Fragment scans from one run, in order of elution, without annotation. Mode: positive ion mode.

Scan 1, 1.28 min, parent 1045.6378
184.0735,"4"  520.3411,"100"  544.3391,"55"  568.3389,"5"  1045.6320,"96"

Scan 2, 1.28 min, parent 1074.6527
184.0754,"1"  507.2507,"1"  520.3403,"6"  521.3249,"1"  521.3519,"1"  542.3243,"6"  543.3163,"1"  544.3403,"5"
545.3442,"1"  566.3202,"4"  1039.6713,"7"  1039.7239,"1"  1040.6622,"1"  1061.6576,"8"  1062.6598,"4"  1063.6647,"20"
1064.6929,"1"  1074.6526,"100"

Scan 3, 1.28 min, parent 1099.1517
520.3342,"2"  542.3148,"2"  542.3322,"2"  543.3311,"1"  544.3398,"3"  566.3214,"4"  567.3255,"3"  568.3240,"2"
591.3136,"1"  1063.6584,"5"  1064.6799,"5"  1085.6458,"4"  1086.6394,"3"  1086.6785,"4"  1087.6664,"11"  1088.6755,"9"
1095.6193,"2"  1099.1572,"100"

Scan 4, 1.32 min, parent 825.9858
104.1074,"4"  483.2475,"17"  507.2449,"26"  531.2509,"5"  542.3207,"87"  544.3400,"11"  566.3208,"100"  567.3251,"6"
568.3370,"6"  590.3208,"26"  825.9802,"75"

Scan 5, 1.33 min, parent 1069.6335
544.3389,"95"  568.3390,"28"  1069.6368,"100"

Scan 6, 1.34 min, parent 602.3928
184.0729,"12"  526.3283,"7"  544.3401,"100"  602.3940,"15"

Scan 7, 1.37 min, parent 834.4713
184.0737,"4"  483.2452,"5"  484.2356,"6"  507.2521,"6"  520.3342,"9"  523.2247,"5"  542.3260,"29"  543.3156,"6"
545.3375,"5"  558.2924,"31"  559.2953,"15"  566.3119,"25"  567.3211,"6"  582.2948,"45"  583.2837,"5"  583.3032,"19"
607.2879,"6"  834.4705,"100"

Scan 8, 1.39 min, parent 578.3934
184.0735,"11"  502.3309,"7"  520.3405,"100"  578.3928,"14"

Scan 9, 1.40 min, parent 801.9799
483.2468,"21"  518.3221,"11"  520.3405,"10"  542.3223,"100"  544.3380,"6"  566.3239,"15"  801.9825,"50"

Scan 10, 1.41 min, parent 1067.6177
184.0730,"4"  483.2493,"6"  520.3411,"41"  521.3447,"36"  522.3441,"5"  542.3186,"100"  544.3414,"5"  546.3566,"4"
547.3521,"10"  566.3192,"71"

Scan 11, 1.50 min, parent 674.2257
614.1794,"65"  616.1739,"100"  674.2300,"38"

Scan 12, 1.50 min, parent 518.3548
104.1074,"11"  146.9812,"13"  313.2737,"21"  459.2476,"100"

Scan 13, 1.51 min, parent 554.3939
184.0726,"20"  478.3283,"8"  496.3385,"100"  554.3926,"15"

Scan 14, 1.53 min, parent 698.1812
521.1407,"10"  594.1670,"21"  638.1588,"100"  656.1714,"9"  698.1800,"67"

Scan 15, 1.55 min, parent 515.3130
86.0991,"1"  104.1070,"9"  162.9466,"2"  184.0745,"1"  240.0987,"2"  260.9266,"1"  295.1946,"1"  313.2768,"4"
316.9506,"1"  419.1797,"1"  419.2598,"1"  431.1874,"3"  475.2210,"1"  476.7848,"1"  478.2625,"3"  478.3316,"12"
485.7780,"5"  515.3135,"100"

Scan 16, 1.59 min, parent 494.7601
104.1077,"11"  124.9987,"6"  184.0690,"100"  229.0025,"27"  435.1808,"16"  476.2954,"30"  476.3148,"18"  478.3244,"6"

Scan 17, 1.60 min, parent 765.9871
459.2453,"20"  518.3198,"100"  765.9859,"22"

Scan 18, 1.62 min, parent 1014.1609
459.2490,"25"  460.2531,"6"  518.3218,"100"  519.3252,"37"  1014.1564,"79"

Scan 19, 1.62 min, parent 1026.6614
459.2446,"3"  496.3434,"5"  518.3214,"37"  544.3362,"10"  1013.6497,"73"  1014.6548,"7"  1026.6581,"100"

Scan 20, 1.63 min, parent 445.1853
147.0183,"1"  147.1181,"1"  193.0351,"1"  215.1438,"2"  223.0509,"13"  240.0927,"2"  241.0586,"1"  241.0683,"1"
243.1729,"1"  257.0374,"3"  271.2097,"5"  279.1180,"6"  281.1319,"2"  297.1265,"2"  333.0685,"6"  335.1721,"5"
389.1275,"26"  445.1916,"100"

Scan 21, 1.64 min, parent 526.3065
104.1068,"9"  184.0726,"7"  185.0761,"3"  185.0917,"2"  186.0805,"5"  187.0809,"3"  203.0077,"3"  262.0873,"2"
385.2734,"20"  459.2378,"4"  459.2577,"9"  475.2223,"8"  483.2577,"5"  508.2766,"4"  509.4132,"2"  509.4285,"2"
518.3207,"35"  526.3004,"100"

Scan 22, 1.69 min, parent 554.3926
184.0730,"13"  478.3287,"9"  496.3390,"100"  554.3925,"14"

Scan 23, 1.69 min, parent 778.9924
459.2463,"18"  485.2634,"9"  518.3192,"100"  544.3321,"48"  778.9965,"35"

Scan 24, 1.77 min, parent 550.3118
119.0847,"20"  133.0633,"5"  184.0731,"11"  185.0755,"3"  235.1461,"3"  237.1628,"14"  279.1240,"4"  297.1314,"4"
309.1345,"9"  413.1952,"5"  533.2899,"65"  550.3168,"100"

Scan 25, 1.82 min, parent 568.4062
184.0726,"38"  509.2673,"12"  510.3573,"100"  568.4122,"13"

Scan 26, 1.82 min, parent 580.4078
184.0728,"12"  504.3445,"8"  522.3559,"100"  580.4088,"15"

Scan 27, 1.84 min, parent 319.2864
71.0578,"10"  89.0580,"13"  147.0788,"19"  151.1005,"84"  213.0987,"23"  214.9524,"100"  235.1460,"6"  240.9952,"19"
270.2161,"20"

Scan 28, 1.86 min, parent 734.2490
616.1770,"100"  674.2269,"23"  734.2486,"13"

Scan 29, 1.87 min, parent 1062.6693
104.1066,"1"  485.2503,"2"  522.3575,"32"  523.3558,"2"  541.3672,"1"  544.3384,"16"  545.3398,"2"  545.3563,"1"
546.3410,"3"  616.1827,"1"  1054.6823,"2"  1062.6825,"100"

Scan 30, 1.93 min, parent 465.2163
119.0859,"7"  131.0842,"6"  145.1001,"4"  197.0704,"8"  220.1233,"31"  223.1497,"10"  225.0659,"5"  235.1486,"100"
237.1642,"31"  281.1100,"11"  299.1156,"7"  313.1393,"10"  331.1454,"56"  465.2206,"37"

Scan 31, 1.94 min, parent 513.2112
457.1527,"100"  513.2140,"49"

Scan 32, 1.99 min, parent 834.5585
104.1059,"2"  304.3027,"2"  451.2173,"8"  473.2652,"3"  510.3482,"2"  532.3386,"45"  533.3368,"4"  554.3167,"5"
635.3880,"3"  774.2998,"3"  817.3358,"4"  834.5619,"100"

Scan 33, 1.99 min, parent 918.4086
504.3378,"4"  510.3564,"34"  532.3401,"9"  594.1675,"3"  638.1600,"54"  656.1675,"6"  856.5372,"2"  918.4045,"100"

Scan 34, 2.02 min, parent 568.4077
184.0731,"11"  492.3424,"8"  510.3558,"100"  568.4087,"15"

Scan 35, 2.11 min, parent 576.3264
88.1132,"16"  119.0860,"13"  133.0642,"3"  263.1276,"6"  307.1153,"2"  397.2003,"6"  411.1780,"3"  531.2742,"41"
576.3256,"100"

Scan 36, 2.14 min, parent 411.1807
89.0589,"6"  133.0642,"52"  133.0945,"5"  177.1076,"5"  199.1221,"3"  221.1380,"8"  243.0980,"11"  277.1018,"3"
296.1841,"20"  296.2042,"2"  304.6922,"10"  304.7049,"5"  347.1671,"3"  351.1997,"3"  366.9460,"3"  370.2191,"5"
393.3697,"4"  411.1814,"100"

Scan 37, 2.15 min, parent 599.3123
69.0464,"9"  111.0921,"3"  119.0857,"11"  133.0673,"3"  219.1747,"11"  263.1289,"4"  397.1992,"7"  470.2224,"5"
531.2746,"62"  599.3091,"100"

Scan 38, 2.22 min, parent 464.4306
88.1127,"56"  171.1373,"100"  292.3000,"46"  310.3089,"38"  390.2756,"10"  446.3026,"22"  447.0992,"7"  447.3087,"6"
447.3349,"19"  462.8385,"4"  464.4289,"67"

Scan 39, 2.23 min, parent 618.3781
88.1133,"34"  531.2783,"3"  559.1669,"3"  618.3770,"100"

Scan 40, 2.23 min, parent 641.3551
111.0922,"54"  153.0597,"3"  301.1335,"3"  581.1279,"2"  581.1755,"3"  581.3958,"5"  641.3580,"100"

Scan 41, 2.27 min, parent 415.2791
119.0847,"20"  295.1932,"100"  313.2039,"6"  355.2148,"31"  415.2804,"64"

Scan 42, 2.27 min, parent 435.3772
59.0629,"22"  103.0907,"1"  117.0107,"1"  119.0860,"2"  165.0316,"2"  183.0461,"5"  228.9996,"7"  296.2041,"1"
347.2945,"2"  353.1651,"1"  377.1929,"1"  377.2562,"5"  399.2860,"3"  417.2004,"2"  417.3474,"3"  418.2144,"1"
418.2966,"2"  435.3798,"100"

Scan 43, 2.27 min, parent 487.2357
133.0422,"1"  146.9800,"1"  149.0390,"1"  151.0518,"2"  197.0079,"1"  209.0780,"1"  217.0997,"7"  235.1107,"13"
281.0712,"11"  341.3049,"4"  353.1250,"1"  430.0808,"1"  431.1745,"2"  446.2047,"1"  487.2353,"100"

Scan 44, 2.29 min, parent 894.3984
521.1393,"3"  594.1702,"9"  638.1586,"73"  656.1678,"13"  894.3993,"100"

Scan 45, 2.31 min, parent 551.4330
119.0865,"17"  120.0882,"9"  133.0651,"5"  184.0723,"89"  185.0766,"23"  237.1640,"8"  238.1668,"10"  295.1934,"58"
310.1449,"4"  313.2107,"5"  399.2168,"4"  506.3492,"10"  506.3762,"6"  507.3661,"10"  521.2700,"5"  521.2823,"7"
533.3779,"13"  534.2912,"100"

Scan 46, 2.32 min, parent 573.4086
146.9796,"2"  217.0558,"1"  261.0387,"1"  280.1620,"1"  317.1864,"2"  368.3239,"7"  453.1743,"2"  453.1986,"1"
471.2011,"1"  503.2606,"1"  513.2949,"1"  513.3188,"1"  514.2985,"12"  546.3549,"1"  554.3334,"5"  554.8347,"1"
555.3488,"6"  573.4156,"100"

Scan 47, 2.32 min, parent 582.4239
184.0733,"11"  506.3625,"8"  524.3721,"100"  582.4265,"14"

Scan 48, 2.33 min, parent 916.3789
184.0731,"3"  487.2745,"6"  524.3602,"5"  546.3489,"16"  546.3854,"3"  547.3585,"10"  616.1801,"8"  617.1641,"3"
659.2862,"6"  660.1398,"32"  660.2887,"7"  660.3249,"4"  678.1166,"2"  678.1332,"3"  678.1673,"6"  856.4949,"25"
856.5277,"12"  916.3868,"100"

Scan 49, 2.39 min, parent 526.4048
86.0971,"4"  104.1071,"29"  105.1099,"11"  125.0000,"6"  184.0735,"100"  185.0765,"50"  186.0777,"35"  343.3123,"7"
508.3680,"92"  524.7072,"9"

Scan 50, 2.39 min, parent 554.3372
104.1066,"24"  184.0712,"5"  203.0088,"4"  262.0843,"9"  321.0285,"11"  341.3104,"8"  355.0694,"5"  377.0850,"22"
420.1924,"5"  433.1521,"13"  453.1869,"10"  487.2789,"22"  496.3364,"32"  503.2587,"8"  537.1973,"45"  537.4276,"9"
546.3535,"49"  554.3329,"100"

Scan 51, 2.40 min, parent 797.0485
487.2799,"13"  524.3723,"74"  546.3530,"100"  797.0399,"16"

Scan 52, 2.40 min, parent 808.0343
487.2788,"17"  546.3536,"100"  808.0345,"31"

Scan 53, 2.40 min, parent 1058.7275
524.3718,"18"  546.3544,"10"  1047.7375,"89"  1048.7495,"5"  1058.7242,"100"

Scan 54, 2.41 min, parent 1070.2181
487.2782,"18"  488.2831,"5"  546.3532,"82"  547.3560,"33"  1070.2206,"100"

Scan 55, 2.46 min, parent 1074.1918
104.1069,"1"  184.0726,"1"  524.3737,"4"  525.3713,"1"  546.3533,"4"  547.3605,"2"  548.3631,"1"  550.3853,"3"
551.3911,"1"  1069.7125,"2"  1070.7225,"3"  1071.7032,"1"  1071.7360,"1"  1074.1968,"100"

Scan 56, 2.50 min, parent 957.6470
104.1075,"4"  487.2776,"4"  546.3516,"26"  547.3558,"10"  616.1768,"24"  617.1799,"43"  674.2303,"8"  675.2328,"19"
816.0175,"3"  816.5178,"12"  957.6465,"100"

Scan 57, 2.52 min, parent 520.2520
147.0207,"7"  184.0731,"13"  321.0294,"23"  377.0922,"80"  433.1546,"37"  459.2205,"4"  503.2307,"100"

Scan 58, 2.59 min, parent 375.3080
97.0773,"6"  293.2464,"6"  315.2263,"29"  357.3024,"100"  375.3127,"45"

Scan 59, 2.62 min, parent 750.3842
114.0912,"9"  184.0701,"2"  581.2227,"2"  581.2429,"6"  635.3140,"1"  637.3122,"17"  654.1295,"2"  659.2690,"1"
661.3130,"2"  690.2325,"1"  690.2985,"3"  690.4271,"3"  732.3279,"1"  732.4653,"2"  733.4847,"2"  750.3878,"100"

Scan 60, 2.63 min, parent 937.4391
301.1405,"38"  637.3060,"5"  659.2866,"100"  937.4416,"99"

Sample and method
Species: Mus musculus
Sample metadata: time: 24 weeks of age; treatment: high-fat diet, diet reversed to control; material: plasma; strain: C57BL/6
Dataset: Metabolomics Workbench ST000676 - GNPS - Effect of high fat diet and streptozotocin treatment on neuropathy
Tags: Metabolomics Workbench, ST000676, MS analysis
